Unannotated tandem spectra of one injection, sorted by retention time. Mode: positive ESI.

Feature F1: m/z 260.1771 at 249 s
m/z 130.0686   25; 146.0626   211; 147.0701   225; 148.0723   32; 174.0579   21; 175.0652   999; 176.0691   161; 188.0729   271; 189.0779   71.

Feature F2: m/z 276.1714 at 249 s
m/z 146.0693   65; 147.0724   80; 159.0716   300; 160.0766   60; 161.0825   72; 162.0586   52; 172.0700   46; 175.0645   999; 176.0683   172; 186.0902   141; 188.0700   222; 189.0739   74; 202.0858   209; 216.1017   57; 230.1227   71; 258.1447   46; 273.2067   148; 274.1823   896.

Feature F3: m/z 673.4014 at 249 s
m/z 259.1975   97; 260.1660   999; 261.1761   50; 286.1871   76; 315.1269   135; 348.0416   88; 357.1375   62; 381.2625   112; 503.2420   62; 527.3248   50; 529.0594   129; 569.3383   73.

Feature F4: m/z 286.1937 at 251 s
m/z 146.0595   222; 158.0603   332; 159.0704   605; 162.0556   446; 172.0768   408; 174.0569   194; 175.0635   435; 176.0686   133; 183.0689   273; 184.0763   791; 185.0835   392; 186.0826   286; 198.0924   999; 199.0968   189; 202.0889   121; 212.1107   136; 226.1212   155; 240.1380   254.

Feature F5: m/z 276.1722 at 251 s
m/z 146.0604   68; 147.0700   115; 159.0690   166; 160.0733   56; 162.0563   87; 172.0773   60; 173.0777   48; 175.0637   999; 176.0679   92; 178.0502   39; 186.0871   55; 188.0723   201; 189.0733   63; 200.1076   31; 202.0848   185; 230.1174   57; 273.2060   105; 274.1820   791.

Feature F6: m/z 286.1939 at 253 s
m/z 156.0795   120; 158.0632   457; 159.0695   866; 160.0754   172; 162.0596   188; 172.0774   378; 174.0559   104; 175.0637   262; 176.0697   126; 183.0697   352; 184.0764   611; 185.0831   307; 188.0706   109; 198.0930   999; 199.0955   194; 212.1082   144; 226.1195   87; 240.1388   150.

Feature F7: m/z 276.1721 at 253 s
m/z 146.0628   127; 147.0702   91; 158.0627   27; 159.0707   81; 162.0569   32; 172.0787   47; 174.0590   48; 175.0650   999; 176.0685   124; 178.0519   50; 186.0879   77; 188.0717   220; 189.0772   61; 202.0879   154; 203.0923   43; 230.1220   44; 273.2063   27; 274.1839   516.

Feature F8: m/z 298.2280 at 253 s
m/z 159.0680   999; 160.0748   571; 172.0823   673; 174.0671   166; 182.0791   134; 183.0695   369; 184.0825   272; 185.1018   128; 187.0983   128; 188.0794   256; 198.0867   182; 202.1078   155; 211.1066   139; 212.1054   160; 216.1064   171; 221.8409   155; 253.1486   171; 296.2085   128.

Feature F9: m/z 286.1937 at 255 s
m/z 146.0598   120; 156.0802   96; 158.0619   282; 159.0696   833; 160.0750   197; 162.0563   254; 172.0767   334; 175.0638   318; 183.0708   316; 184.0770   800; 185.0831   244; 186.0798   122; 188.0727   147; 198.0932   999; 199.0963   176; 212.1086   126; 226.1208   118; 240.1397   120.

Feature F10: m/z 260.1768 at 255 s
m/z 116.0512   21; 130.0672   29; 146.0612   242; 147.0673   345; 159.0655   41; 172.0749   20; 174.0582   66; 175.0642   999; 176.0664   204; 186.0554   656; 187.0592   204; 188.0712   287; 189.0735   59; 190.0773   21; 200.0775   54; 201.0823   30; 202.0863   64; 258.1520   402.

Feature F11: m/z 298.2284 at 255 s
m/z 130.0661   73; 145.0505   100; 158.0633   180; 159.0699   636; 160.0684   240; 168.0899   87; 172.0761   999; 175.0664   117; 176.0658   97; 184.0796   90; 188.1053   77; 198.0863   83; 199.0707   107; 202.1075   120; 210.1139   87; 212.1050   120; 216.0967   123; 296.1962   220.

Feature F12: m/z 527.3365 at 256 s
m/z 170.0707   46; 172.0715   52; 186.1095   44; 200.1008   54; 211.1310   177; 212.1236   48; 258.1520   56; 268.1709   54; 270.1881   999; 272.2008   343; 286.1844   48; 298.2153   64; 309.1558   60; 356.1025   52; 357.1974   60; 381.2677   79; 501.2425   56; 525.2839   48.

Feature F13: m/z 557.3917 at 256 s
m/z 128.9853   60; 162.0548   96; 171.0779   45; 175.0608   47; 185.0928   51; 186.0877   54; 198.0871   53; 256.1690   77; 270.1874   877; 271.1948   120; 272.2012   503; 273.2104   75; 274.1878   105; 275.1781   69; 286.1797   999; 287.1861   315; 288.1952   184; 348.7556   88.

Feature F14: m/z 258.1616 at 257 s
m/z 118.0715   22; 146.0618   207; 147.0683   105; 159.0687   21; 174.0565   77; 175.0636   627; 176.0719   45; 186.0563   999; 187.0601   68; 188.0712   225; 189.0779   73; 200.0727   82; 201.0755   39; 202.0861   49.

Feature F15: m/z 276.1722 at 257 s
m/z 133.0560   22; 146.0612   76; 147.0670   90; 159.0704   166; 160.0704   115; 162.0546   154; 172.0766   47; 173.0814   41; 175.0643   779; 176.0692   131; 186.0895   84; 187.0971   28; 188.0714   144; 189.0805   60; 202.0873   65; 230.1242   36; 273.2049   206; 274.1834   999.

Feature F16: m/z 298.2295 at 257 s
m/z 106.0723   148; 158.0631   104; 159.0678   999; 160.0683   188; 162.0894   173; 172.0762   618; 173.0844   346; 175.0690   252; 176.0741   114; 184.0794   445; 186.0634   188; 188.0717   272; 197.0826   218; 210.0807   139; 216.0964   183; 227.1308   134; 280.9919   158; 296.2061   213.

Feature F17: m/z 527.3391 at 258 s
m/z 111.0392   79; 184.8758   74; 202.1163   79; 211.1358   67; 212.1048   67; 256.2504   59; 261.1713   54; 267.1695   57; 270.1871   999; 271.1898   131; 272.1998   328; 273.1982   72; 288.1744   62; 357.1898   121; 358.2017   57; 381.2645   96; 382.2558   59; 398.2223   86.

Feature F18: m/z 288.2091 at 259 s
m/z 146.0629   107; 158.0620   231; 159.0697   985; 160.0735   181; 162.0572   273; 172.0785   331; 173.0841   84; 174.0585   116; 175.0646   273; 183.0686   171; 184.0777   419; 185.0824   146; 186.0888   271; 188.0730   178; 198.0927   595; 199.0962   77; 202.0873   86; 286.1838   999.

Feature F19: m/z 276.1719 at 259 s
m/z 133.0546   39; 146.0626   56; 147.0711   87; 159.0702   78; 160.0717   94; 161.0802   36; 172.0851   28; 173.0830   35; 175.0642   814; 176.0714   57; 186.0942   23; 187.0935   23; 188.0738   241; 189.0760   42; 202.0861   129; 230.1221   26; 273.2080   233; 274.1892   999.

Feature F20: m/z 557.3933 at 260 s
m/z 140.0722   31; 159.0638   85; 162.0633   88; 198.0906   33; 206.9848   32; 270.1884   999; 270.2693   50; 271.1862   98; 272.2026   951; 273.2062   62; 284.2005   44; 285.2159   82; 286.1835   488; 287.1834   135; 288.1956   553; 289.2084   98; 350.1147   34; 544.4477   32.

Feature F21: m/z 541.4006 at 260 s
m/z 185.0825   29; 270.1877   999; 271.1906   151; 272.2030   748; 273.2064   93; 286.1769   50; 288.1985   34; 312.7194   21; 488.9336   23.

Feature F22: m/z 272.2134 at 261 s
m/z 130.0678   27; 145.0549   22; 158.0621   23; 159.0704   774; 160.0735   135; 168.0833   93; 172.0779   488; 173.0836   110; 175.0644   57; 184.0779   704; 185.0846   330; 186.0903   139; 198.0920   59; 270.1884   999.

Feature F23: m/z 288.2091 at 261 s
m/z 130.0673   110; 144.0457   87; 158.0615   123; 159.0701   999; 160.0735   166; 162.0563   271; 172.0781   281; 175.0636   212; 176.0721   90; 183.0715   101; 184.0770   321; 185.0833   90; 186.0913   310; 188.0734   87; 198.0923   302; 212.1093   70; 270.1882   70; 286.1827   632.

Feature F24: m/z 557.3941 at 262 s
m/z 196.0736   33; 198.1234   58; 240.1369   33; 259.1677   43; 270.1864   999; 271.1906   145; 272.2020   957; 284.1963   62; 286.1831   646; 287.1880   150; 288.1998   637; 289.1990   103; 290.2018   35; 300.2008   33; 301.1845   35; 319.0977   38; 339.8863   43; 454.8096   50.

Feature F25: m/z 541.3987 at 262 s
m/z 116.0790   29; 119.0923   27; 172.0720   38; 187.0932   35; 216.1161   35; 226.1051   34; 244.1040   27; 255.2220   27; 270.1862   999; 271.1915   272; 272.2014   870; 273.2119   125; 274.1860   63; 286.1821   77; 288.2017   57; 351.1653   33; 424.4764   30; 451.9990   37.

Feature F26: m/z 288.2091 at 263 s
m/z 158.0605   216; 159.0698   999; 160.0741   176; 162.0571   323; 172.0769   328; 173.0825   85; 175.0639   215; 176.0693   73; 183.0695   192; 184.0765   445; 185.0827   116; 186.0890   367; 188.0717   71; 198.0923   521; 199.0974   109; 212.1075   83; 240.1390   90; 286.1822   711.

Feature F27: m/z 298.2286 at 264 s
m/z 105.0359   107; 145.0513   184; 158.0552   83; 159.0683   941; 160.0701   415; 162.0547   86; 168.0816   86; 172.0754   999; 173.0829   222; 184.0728   132; 186.0950   86; 198.0908   118; 199.0974   98; 210.0821   92; 211.1016   83; 212.1097   248; 225.0991   83; 296.2031   164.

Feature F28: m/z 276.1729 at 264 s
m/z 146.0602   43; 147.0677   69; 160.0709   28; 173.0784   24; 175.0632   434; 176.0683   75; 188.0725   144; 189.0778   38; 273.2059   95; 274.1834   999.

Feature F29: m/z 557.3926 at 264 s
m/z 142.9302   26; 159.0721   63; 184.0795   25; 188.0703   32; 198.0952   41; 226.1215   26; 268.1960   28; 270.1865   950; 271.1887   255; 272.2012   822; 273.2061   86; 284.1967   49; 286.1800   999; 287.1844   119; 288.1956   457; 289.2003   131; 349.1484   33; 353.1377   26.

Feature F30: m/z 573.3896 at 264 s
m/z 174.0587   32; 227.1694   23; 286.1827   999; 287.1864   182; 288.1963   752; 289.1989   92; 299.2235   24.

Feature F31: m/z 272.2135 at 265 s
m/z 130.0674   22; 146.0618   24; 147.0678   28; 158.0626   26; 159.0706   649; 160.0736   118; 168.0829   107; 172.0776   441; 173.0824   98; 175.0656   115; 184.0775   789; 185.0846   468; 186.0901   154; 188.0747   33; 198.0921   58; 199.1007   29; 200.1085   26; 270.1874   999.

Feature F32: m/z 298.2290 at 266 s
m/z 134.0581   58; 158.0635   128; 159.0708   999; 160.0780   97; 162.0576   75; 170.0616   70; 172.0769   702; 173.0817   205; 175.0662   58; 183.0652   102; 184.0757   253; 186.0974   60; 188.0677   52; 200.1076   120; 210.0885   177; 212.1020   62; 256.2000   65; 296.2044   292.

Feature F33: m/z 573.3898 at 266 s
m/z 162.0574   32; 172.0742   22; 199.1016   33; 212.1053   29; 268.1789   30; 272.2004   32; 286.1811   999; 287.1843   195; 288.1986   514; 289.2016   114; 298.2190   30; 300.1944   20.

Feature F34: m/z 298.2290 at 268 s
m/z 145.0490   78; 157.0874   46; 158.0609   130; 159.0700   907; 160.0749   166; 172.0777   999; 173.0808   226; 183.0668   50; 184.0749   175; 186.0842   42; 197.0832   60; 198.0945   58; 210.0930   95; 211.1011   88; 212.1137   189; 214.1245   71; 262.8951   43; 296.2032   391.

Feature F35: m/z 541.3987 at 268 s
m/z 185.0842   26; 270.1868   999; 271.1901   162; 272.2029   607; 273.2025   80; 288.1953   20.

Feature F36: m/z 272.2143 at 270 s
m/z 130.0668   28; 145.0552   23; 158.0622   44; 159.0703   999; 160.0739   211; 168.0822   89; 172.0781   744; 173.0827   162; 184.0782   809; 185.0841   388; 186.0905   158; 187.0944   24; 198.0912   39; 199.0976   24; 270.1881   869.

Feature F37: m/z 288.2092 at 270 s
m/z 146.0605   73; 158.0616   109; 159.0689   999; 160.0690   95; 162.0557   302; 172.0771   231; 173.0826   50; 174.0579   52; 175.0644   493; 176.0695   59; 186.0887   321; 188.0713   156; 189.0775   51; 198.0910   73; 200.1021   54; 214.1193   61; 270.1870   77; 286.1851   251.

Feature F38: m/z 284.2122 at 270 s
m/z 146.0594   235; 158.0618   259; 159.0698   999; 160.0741   328; 162.0603   242; 168.0818   168; 172.0756   400; 175.0640   727; 176.0709   176; 183.0660   165; 184.0768   725; 185.0847   487; 186.0571   823; 188.0722   248; 198.0916   416; 200.1011   200; 212.1091   174; 240.1354   168.

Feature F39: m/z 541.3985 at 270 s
m/z 185.0861   21; 270.1868   448; 271.1896   79; 272.2030   999; 273.2083   134.

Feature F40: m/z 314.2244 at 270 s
m/z 146.0576   385; 147.0671   198; 158.0620   217; 159.0704   999; 160.0732   176; 162.0534   423; 172.0757   659; 174.0572   195; 175.0656   273; 176.0674   311; 184.0784   618; 185.0808   187; 196.0809   572; 198.0922   217; 200.1077   225; 212.1118   187; 216.0995   273; 312.2002   202.

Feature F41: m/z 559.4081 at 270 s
m/z 221.2431   28; 270.1855   411; 271.1861   126; 272.2028   999; 273.2062   174; 284.2069   23; 286.1948   50; 287.1804   30; 288.1965   788; 289.1986   97; 319.1426   26; 360.1920   25; 556.9514   26.

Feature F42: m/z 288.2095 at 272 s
m/z 144.0462   62; 146.0627   39; 147.0703   39; 158.0617   125; 159.0701   999; 160.0725   145; 162.0572   302; 172.0773   275; 173.0829   66; 175.0651   279; 176.0691   69; 186.0906   370; 187.0944   43; 188.0729   102; 200.1067   53; 214.1214   52; 270.1855   67; 286.1832   100.

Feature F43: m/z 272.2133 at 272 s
m/z 130.0663   31; 145.0533   27; 146.0580   40; 158.0635   34; 159.0699   999; 160.0730   173; 172.0779   612; 173.0818   150; 175.0643   62; 184.0779   309; 185.0839   138; 186.0875   136; 198.0931   47; 270.1871   408.

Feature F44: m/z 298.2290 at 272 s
m/z 145.0544   46; 158.0590   136; 159.0703   942; 160.0761   242; 162.0528   64; 170.0613   60; 172.0768   999; 173.0819   290; 176.0713   46; 183.0670   52; 184.0788   110; 185.0787   57; 186.0933   116; 197.0874   45; 200.1074   57; 210.0928   68; 212.1075   84; 296.2015   315.

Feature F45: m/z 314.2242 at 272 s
m/z 158.0663   243; 159.0681   999; 160.0866   96; 162.0547   161; 172.0764   364; 173.0786   92; 175.0626   245; 184.0753   457; 185.0838   81; 196.0777   125; 198.0926   231; 200.1051   101; 210.0941   128; 214.1217   82; 224.1115   106; 228.1052   111; 296.1985   180; 312.1962   119.

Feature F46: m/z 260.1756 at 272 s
m/z 104.0539   61; 131.0640   51; 133.0563   57; 146.0601   226; 147.0703   250; 148.0736   67; 159.0667   89; 160.0732   57; 172.0800   120; 175.0641   999; 176.0654   79; 186.0607   321; 188.0713   153; 189.0771   110; 190.0863   49; 198.0865   53; 202.0896   71; 258.1492   163.

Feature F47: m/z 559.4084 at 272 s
m/z 161.0747   24; 172.0716   36; 270.1863   124; 271.1925   36; 271.7949   33; 272.2019   924; 273.2090   218; 274.0799   34; 275.7603   37; 288.1972   999; 289.2018   86; 290.1259   33; 298.2046   31; 299.2291   28; 313.6778   26; 337.1063   28; 346.9252   33; 361.8391   37.

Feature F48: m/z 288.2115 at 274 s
m/z 130.0678   46; 144.0454   58; 146.0609   47; 147.0681   52; 158.0614   170; 159.0703   999; 160.0729   183; 162.0571   328; 172.0773   310; 173.0827   95; 175.0647   376; 176.0688   97; 186.0921   378; 188.0724   145; 200.1068   58; 214.1246   62; 270.1868   85; 286.1842   112.

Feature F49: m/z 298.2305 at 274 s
m/z 145.0520   30; 146.0631   45; 158.0632   67; 159.0700   874; 160.0746   60; 172.0771   999; 173.0821   224; 174.0853   32; 183.0701   37; 184.0761   86; 186.0917   121; 198.0913   79; 200.1046   39; 210.0930   62; 211.0990   49; 212.1049   38; 228.1423   34; 296.2004   209.

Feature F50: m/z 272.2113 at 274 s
m/z 146.0616   78; 147.0745   48; 158.0595   45; 159.0687   999; 160.0708   247; 161.0527   44; 168.0838   120; 172.0768   715; 173.0832   219; 175.0643   379; 184.0779   645; 185.0841   369; 186.0650   118; 188.0748   90; 201.0808   78; 202.0820   68; 212.0862   47; 270.1887   867.

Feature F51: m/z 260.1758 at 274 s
m/z 104.0536   83; 105.0377   89; 130.0645   214; 133.0560   72; 147.0674   370; 159.0583   72; 160.0405   70; 161.0338   67; 162.0525   92; 175.0651   999; 176.0678   125; 186.0563   356; 188.0713   473; 189.0766   131; 190.1474   67; 254.1528   67; 254.8849   89; 258.1474   114.

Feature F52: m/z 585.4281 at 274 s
m/z 159.0663   37; 172.0858   33; 173.0844   29; 174.1089   31; 200.1144   36; 288.1956   461; 289.1958   120; 290.2121   27; 296.2018   193; 298.2195   999; 299.2209   194; 300.1978   123; 314.2100   30; 345.2051   26; 369.0638   26; 377.2392   27; 415.2149   33; 569.2922   29.

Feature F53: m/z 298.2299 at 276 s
m/z 145.0533   37; 146.0611   25; 158.0647   47; 159.0695   838; 160.0738   92; 172.0773   999; 173.0824   214; 174.0831   38; 183.0663   23; 184.0772   83; 185.0792   26; 186.0923   108; 198.0947   80; 199.1010   33; 200.1054   32; 210.0915   45; 212.1080   22; 296.2017   228.

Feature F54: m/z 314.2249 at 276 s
m/z 158.0619   384; 159.0703   999; 160.0755   418; 162.0542   235; 172.0764   787; 173.0810   134; 174.0559   135; 175.0638   214; 176.0742   121; 184.0759   539; 185.0788   130; 186.0895   134; 188.0693   296; 198.0920   242; 202.0854   168; 212.1054   166; 216.1025   166; 296.2003   215.

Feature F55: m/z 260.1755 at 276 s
m/z 117.0557   75; 133.0634   87; 144.0830   81; 146.0597   417; 147.0684   459; 148.0733   99; 175.0648   999; 176.0666   201; 177.0650   108; 186.0580   171; 188.0702   351; 189.0767   201; 200.1187   75; 202.0892   78; 208.1044   102; 230.2732   99; 257.2922   120; 258.1592   129.

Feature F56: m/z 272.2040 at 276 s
m/z 143.0597   111; 146.0598   155; 147.0635   189; 159.0692   544; 160.0715   130; 162.0546   189; 168.0815   126; 172.0755   662; 173.0845   281; 175.0662   959; 176.0643   144; 184.0762   459; 185.0784   178; 186.0591   981; 188.0754   448; 200.0967   126; 201.0846   167; 270.1833   999.

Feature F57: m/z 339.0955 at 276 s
m/z 120.0397   96; 156.0741   55; 160.0430   559; 173.0509   63; 174.0501   57; 180.0497   57; 186.0592   257; 190.0311   999; 191.0362   101; 192.0506   63; 214.0494   79; 222.0017   57; 261.0787   71; 306.1035   57.

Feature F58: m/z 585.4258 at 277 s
m/z 115.0234   57; 159.0645   60; 166.2109   71; 176.0995   35; 270.1889   63; 277.1056   43; 288.1982   391; 296.1984   194; 297.2098   72; 298.2199   999; 299.2210   195; 300.2150   46; 301.1279   37; 302.1353   38; 314.2113   131; 348.1484   49; 384.7289   51; 506.2060   52.

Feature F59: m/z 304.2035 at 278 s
m/z 131.0785   68; 145.0488   71; 148.0704   85; 159.0705   199; 172.0782   205; 175.0635   999; 176.0609   194; 178.0505   71; 181.0311   94; 183.0693   83; 186.0914   117; 188.0727   168; 202.0829   219; 213.0809   85; 228.1409   74; 229.1143   85; 285.1639   102; 302.2072   490.

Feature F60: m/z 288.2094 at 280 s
m/z 130.0680   31; 146.0627   221; 147.0698   154; 159.0695   118; 162.0562   54; 172.0781   64; 174.0591   51; 175.0653   999; 176.0672   140; 186.0575   478; 187.0575   77; 188.0726   417; 189.0775   133; 190.0864   30; 200.0776   47; 201.0799   47; 202.0890   49; 286.1853   579.

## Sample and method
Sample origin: Pseudomonas aeruginosa
Instrument: microTOF LC
Preparation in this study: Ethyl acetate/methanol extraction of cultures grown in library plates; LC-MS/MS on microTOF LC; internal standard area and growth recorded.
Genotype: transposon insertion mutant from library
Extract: ethyl acetate/methanol
Strain: PA14
Data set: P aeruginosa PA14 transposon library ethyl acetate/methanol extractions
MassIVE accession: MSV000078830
